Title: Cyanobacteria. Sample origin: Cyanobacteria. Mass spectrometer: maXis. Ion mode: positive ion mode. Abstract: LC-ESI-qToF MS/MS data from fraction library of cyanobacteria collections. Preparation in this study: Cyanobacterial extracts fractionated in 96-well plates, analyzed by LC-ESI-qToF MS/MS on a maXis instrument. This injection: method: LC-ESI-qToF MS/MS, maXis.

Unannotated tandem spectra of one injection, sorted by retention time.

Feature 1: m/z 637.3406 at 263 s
204.1121 (15)
205.0825 (9)
221.1130 (9)
245.1125 (15)
313.1768 (17)
329.1440 (8)
331.1873 (100)
332.1898 (33)
347.1506 (16)
637.3387 (10)

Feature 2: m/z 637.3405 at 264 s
164.0818 (6)
204.1098 (7)
205.0830 (12)
245.1142 (16)
246.1151 (6)
313.1780 (17)
329.1390 (5)
331.1865 (100)
332.1886 (12)
347.1549 (10)

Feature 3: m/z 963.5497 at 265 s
209.0491 (21)
249.0808 (77)
267.0870 (36)
279.0882 (22)
329.1419 (100)
330.1467 (24)
347.1517 (94)
348.1541 (22)
365.1649 (21)
539.2677 (25)

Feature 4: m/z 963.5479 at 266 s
209.0478 (14)
227.0598 (23)
249.0795 (43)
267.0894 (27)
329.1421 (100)
330.1462 (23)
347.1525 (96)
348.1594 (20)
365.1650 (34)
539.2678 (20)

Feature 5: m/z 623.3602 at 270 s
205.0834 (15)
245.1063 (14)
273.1838 (16)
313.1735 (11)
315.1916 (14)
317.2083 (100)
318.2156 (11)
330.1442 (11)
331.1883 (37)
334.1903 (12)

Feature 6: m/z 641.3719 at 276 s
165.0517 (48)
204.1049 (7)
205.0832 (11)
245.1100 (8)
313.1776 (12)
314.1765 (8)
331.1879 (100)
332.1914 (32)
333.1864 (7)
351.1806 (11)

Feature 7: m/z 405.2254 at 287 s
195.1026 (6)
207.0991 (100)
208.1016 (15)
211.0604 (6)
245.1142 (20)
301.1780 (17)
309.1986 (6)
359.1790 (19)
371.2190 (6)
405.2238 (49)

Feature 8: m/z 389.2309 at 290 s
207.0986 (100)
208.1018 (21)
235.1314 (16)
247.1277 (18)
303.1529 (25)
309.2037 (59)
310.2028 (18)
343.1873 (23)
371.2184 (22)
389.2286 (81)

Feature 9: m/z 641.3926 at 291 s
206.1249 (10)
207.0982 (13)
235.1350 (9)
246.1545 (12)
287.1635 (20)
315.1924 (15)
331.1868 (20)
333.2032 (100)
334.2077 (20)
349.1666 (8)

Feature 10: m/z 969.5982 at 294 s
211.0634 (16)
291.1259 (27)
309.1394 (20)
331.1576 (72)
332.1596 (19)
349.1686 (100)
350.1711 (32)
367.1787 (42)
503.2640 (17)
543.2962 (21)

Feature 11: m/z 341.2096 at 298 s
111.0790 (8)
131.0906 (9)
162.8177 (9)
165.1267 (8)
182.0755 (10)
301.2112 (18)
317.2218 (9)
323.1958 (18)
339.1923 (14)
341.2074 (100)

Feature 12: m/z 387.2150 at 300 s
186.1020 (19)
206.1236 (18)
207.0968 (100)
227.1033 (72)
247.1344 (30)
275.1600 (18)
302.1839 (28)
309.2070 (40)
356.2446 (22)
387.2146 (79)

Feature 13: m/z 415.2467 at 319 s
229.1195 (26)
233.1139 (58)
234.1207 (29)
269.1507 (16)
327.1930 (18)
328.2016 (65)
329.2034 (18)
345.2006 (22)
369.2027 (19)
415.2432 (100)

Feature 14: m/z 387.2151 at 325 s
207.0994 (26)
247.1293 (45)
260.1391 (34)
261.1414 (25)
262.1558 (23)
303.1577 (19)
343.1849 (25)
372.2248 (20)
373.2340 (25)
387.2133 (100)

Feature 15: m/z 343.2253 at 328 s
148.0694 (8)
241.1691 (6)
250.0963 (5)
269.1586 (6)
287.1656 (5)
325.2082 (9)
341.1730 (7)
341.2040 (19)
341.2433 (10)
343.2237 (100)

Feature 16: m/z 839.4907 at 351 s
233.1149 (15)
273.1448 (12)
285.1454 (4)
385.1971 (13)
431.2396 (100)
432.2433 (28)
433.2465 (5)
435.2170 (6)

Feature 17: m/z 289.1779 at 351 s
133.0991 (11)
143.0821 (10)
169.1018 (13)
187.1107 (13)
247.1323 (12)
273.1795 (13)
287.1361 (16)
287.1621 (19)
287.3114 (24)
289.1772 (100)

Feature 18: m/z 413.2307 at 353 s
193.0830 (13)
227.1054 (10)
233.1140 (14)
267.1345 (50)
273.1485 (13)
288.1705 (10)
367.1898 (15)
395.2174 (14)
397.2315 (10)
413.2296 (100)

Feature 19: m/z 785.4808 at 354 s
193.0821 (25)
233.1172 (41)
273.1411 (23)
373.2347 (59)
374.2397 (23)
377.2308 (100)
378.2328 (50)
407.2376 (34)
431.2396 (98)
432.2448 (50)

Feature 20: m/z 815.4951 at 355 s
193.0836 (9)
233.1156 (19)
287.1612 (8)
289.1680 (7)
304.1637 (9)
345.1651 (8)
385.1999 (9)
407.2383 (35)
431.2384 (100)
432.2423 (24)

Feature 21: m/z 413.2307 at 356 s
192.1117 (17)
193.0845 (17)
227.1044 (12)
233.1129 (23)
273.1456 (34)
289.1419 (29)
329.1697 (14)
369.2048 (9)
397.2330 (14)
413.2289 (100)

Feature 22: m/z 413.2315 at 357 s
192.1123 (18)
193.0829 (26)
233.1148 (17)
234.1214 (16)
273.1455 (30)
289.1416 (21)
327.1884 (17)
329.1719 (28)
367.1857 (16)
413.2283 (100)

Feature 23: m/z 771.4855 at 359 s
249.1429 (23)
373.2277 (16)
387.2148 (30)
389.2328 (60)
390.2326 (19)
391.2386 (33)
405.2231 (17)
407.2381 (66)
408.2401 (16)
771.4891 (100)

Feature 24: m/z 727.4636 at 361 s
192.0814 (10)
205.0852 (9)
253.0828 (10)
284.0594 (9)
343.2122 (9)
373.2358 (16)
391.2484 (14)
393.2593 (21)
429.2241 (14)
727.4588 (100)

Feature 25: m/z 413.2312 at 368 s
233.1137 (72)
283.1006 (23)
286.1588 (19)
288.1668 (40)
329.1707 (43)
337.2313 (18)
367.1852 (25)
375.1827 (14)
398.2552 (14)
413.2301 (100)

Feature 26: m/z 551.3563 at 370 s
95.0945 (10)
141.0938 (9)
194.9333 (11)
195.0389 (10)
279.2266 (9)
317.1543 (9)
375.1769 (10)
418.1441 (9)
425.2161 (13)
551.3515 (100)

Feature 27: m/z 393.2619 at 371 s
249.1484 (26)
251.1545 (9)
264.1718 (20)
265.1703 (9)
305.1757 (18)
306.1732 (8)
331.1888 (10)
332.1943 (10)
391.2527 (10)
393.2612 (100)

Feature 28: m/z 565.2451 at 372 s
463.2120 (11)
493.2161 (8)
521.2152 (9)
522.2313 (8)
536.2343 (12)
537.2564 (10)
547.2362 (10)
550.2200 (27)
551.2321 (8)
565.2412 (100)

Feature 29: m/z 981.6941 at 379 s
211.0641 (48)
229.0741 (58)
335.1885 (66)
353.1993 (58)
354.1991 (21)
371.2099 (34)
383.1730 (26)
507.2979 (24)
667.4464 (100)
668.4459 (52)

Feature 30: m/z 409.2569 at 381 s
221.1136 (9)
237.1462 (20)
249.1453 (13)
263.1598 (9)
289.1796 (8)
303.1559 (8)
321.1678 (12)
375.2513 (30)
376.2493 (14)
409.2549 (100)

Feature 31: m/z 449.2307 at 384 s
149.0995 (25)
183.1358 (41)
207.0984 (23)
275.2017 (39)
279.2256 (27)
337.2327 (100)
361.1297 (24)
397.3052 (22)
433.3318 (95)
434.3346 (42)

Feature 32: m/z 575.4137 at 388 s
177.0933 (5)
183.0733 (5)
215.0078 (5)
231.0954 (7)
232.0192 (5)
261.0414 (5)
263.0518 (5)
277.0786 (5)
371.2070 (8)
575.4120 (100)

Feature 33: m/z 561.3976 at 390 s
167.0429 (8)
229.0727 (9)
233.0663 (8)
250.1155 (8)
269.3091 (10)
332.1546 (8)
349.0797 (9)
350.1739 (7)
550.2221 (21)
561.3942 (100)

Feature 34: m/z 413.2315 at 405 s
229.1180 (36)
233.1115 (79)
289.1381 (39)
303.2279 (40)
311.2548 (33)
327.1565 (39)
369.2023 (49)
373.2009 (35)
397.2996 (42)
413.2265 (100)

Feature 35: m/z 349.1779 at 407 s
205.1209 (8)
206.1256 (27)
247.1283 (9)
249.1436 (16)
291.1936 (9)
309.2012 (21)
333.2892 (11)
347.2118 (18)
347.2534 (9)
349.1763 (100)

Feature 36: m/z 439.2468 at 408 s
172.0829 (46)
206.1265 (68)
219.1063 (47)
229.0718 (44)
308.9694 (47)
331.1746 (45)
395.2090 (44)
399.2531 (62)
437.3212 (50)
439.2456 (100)

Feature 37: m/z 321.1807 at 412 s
102.9616 (7)
156.0922 (7)
169.0989 (8)
240.1961 (7)
277.2124 (10)
304.1400 (8)
305.2100 (8)
319.1826 (10)
319.2213 (19)
321.1796 (100)

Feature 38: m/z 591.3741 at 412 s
237.1489 (4)
315.1623 (100)
316.1652 (32)
317.1684 (5)
321.1785 (8)
333.1698 (23)
334.1752 (13)
481.3283 (4)
589.4285 (23)

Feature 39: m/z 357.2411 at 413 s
193.0825 (2)
233.1183 (1)
273.1445 (1)
299.1999 (2)
315.1618 (3)
315.1960 (1)
317.2125 (2)
333.1719 (1)
355.2814 (24)
357.2411 (100)

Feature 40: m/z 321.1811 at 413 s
114.0563 (9)
115.0575 (8)
145.0982 (9)
157.0686 (10)
188.1380 (8)
222.1162 (9)
255.1738 (12)
319.1492 (12)
319.2271 (17)
321.1786 (100)

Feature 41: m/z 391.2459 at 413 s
248.1747 (21)
277.1735 (19)
303.1579 (14)
303.1970 (20)
321.1790 (14)
345.1954 (28)
373.2285 (15)
374.2345 (15)
389.2195 (15)
391.2455 (100)

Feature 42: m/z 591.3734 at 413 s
193.9923 (6)
196.0937 (6)
258.9486 (5)
270.3156 (6)
315.1622 (100)
316.1641 (25)
321.1827 (5)
333.1732 (7)
472.8430 (6)
589.4271 (36)

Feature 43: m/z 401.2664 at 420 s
270.2239 (4)
315.1651 (5)
321.1682 (5)
321.2386 (7)
363.2990 (6)
381.3151 (7)
382.3253 (5)
399.2501 (30)
399.3066 (100)
401.2646 (68)

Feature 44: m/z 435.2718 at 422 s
193.0796 (43)
207.1005 (39)
235.1299 (31)
263.1593 (31)
275.1628 (96)
347.1869 (34)
399.2487 (37)
401.2638 (46)
433.2563 (36)
435.2676 (100)

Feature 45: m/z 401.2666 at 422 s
107.0859 (10)
173.1347 (10)
181.0590 (10)
235.0240 (12)
259.0641 (12)
309.1717 (11)
367.4356 (10)
399.2532 (11)
399.3079 (100)
401.2626 (37)

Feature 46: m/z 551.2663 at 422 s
257.0339 (9)
416.2215 (8)
461.2332 (9)
463.2034 (16)
489.2565 (8)
523.2699 (10)
533.2507 (35)
549.2336 (10)
549.3735 (9)
551.2646 (100)

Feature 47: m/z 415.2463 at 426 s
192.1097 (23)
229.1219 (8)
275.1213 (8)
277.1411 (11)
287.1269 (11)
330.1708 (10)
399.2446 (10)
401.2030 (8)
413.3238 (100)
415.2452 (91)

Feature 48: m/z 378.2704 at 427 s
105.0673 (22)
106.0709 (27)
131.0863 (22)
140.1144 (23)
145.1032 (24)
159.1198 (45)
231.1438 (30)
245.1543 (26)
317.2125 (29)
378.2675 (100)

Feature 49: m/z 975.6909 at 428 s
226.9533 (6)
405.2385 (10)
421.2766 (14)
440.2838 (9)
481.3318 (21)
482.3388 (7)
499.3390 (100)
500.3418 (38)
501.3478 (13)
975.6880 (10)

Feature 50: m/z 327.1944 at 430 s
145.1018 (6)
165.0193 (6)
213.1685 (5)
231.1043 (5)
237.8794 (5)
271.1083 (6)
315.1760 (5)
325.2113 (7)
325.2750 (25)
327.1954 (100)

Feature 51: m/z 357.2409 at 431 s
161.1357 (4)
195.1446 (4)
204.9344 (4)
229.0153 (4)
241.1135 (4)
245.1559 (4)
297.1858 (8)
355.2220 (42)
355.2810 (25)
357.2404 (100)

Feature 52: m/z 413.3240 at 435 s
175.1393 (7)
237.1447 (14)
242.3019 (9)
256.1859 (8)
257.1106 (7)
287.1174 (11)
355.2621 (8)
362.2502 (9)
411.2681 (9)
413.3224 (100)

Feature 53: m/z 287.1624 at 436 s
127.1487 (13)
167.0556 (12)
180.1122 (12)
199.1015 (13)
199.1464 (11)
201.1230 (12)
212.2268 (13)
230.1613 (11)
268.7834 (14)
287.1609 (100)

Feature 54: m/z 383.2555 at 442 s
97.0687 (7)
121.1031 (5)
151.1125 (6)
219.0999 (13)
259.1354 (7)
273.1870 (5)
307.2205 (5)
321.3117 (6)
321.9828 (5)
383.2562 (100)

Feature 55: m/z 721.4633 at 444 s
206.1267 (15)
207.0987 (11)
247.1302 (19)
287.1623 (18)
327.1935 (11)
355.2196 (11)
373.2347 (100)
374.2378 (38)
375.2475 (9)
721.4669 (9)

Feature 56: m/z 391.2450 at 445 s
237.1440 (19)
262.1761 (26)
263.1833 (11)
291.1497 (8)
293.1717 (12)
294.1734 (6)
375.2509 (7)
389.2246 (10)
389.2549 (8)
391.2453 (100)

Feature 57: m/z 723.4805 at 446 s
207.0979 (18)
245.1484 (7)
247.1300 (17)
287.1613 (9)
327.1892 (12)
355.2266 (11)
373.2323 (100)
374.2344 (23)
375.2451 (9)
721.4516 (9)

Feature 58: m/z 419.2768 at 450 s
190.1148 (9)
219.0308 (10)
261.1485 (10)
277.2045 (8)
304.1098 (8)
321.1657 (8)
401.2647 (18)
403.2116 (9)
417.2657 (13)
419.2765 (100)

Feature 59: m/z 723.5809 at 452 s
207.0959 (12)
246.1585 (17)
247.1300 (14)
267.1642 (16)
285.1749 (16)
373.2343 (100)
374.2377 (19)
383.2578 (20)
495.3704 (25)
513.3823 (12)

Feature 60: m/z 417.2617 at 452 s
192.1112 (30)
229.1483 (18)
231.1308 (23)
261.1490 (25)
269.1527 (21)
285.1783 (24)
396.2900 (18)
401.2714 (19)
415.2445 (23)
417.2603 (100)
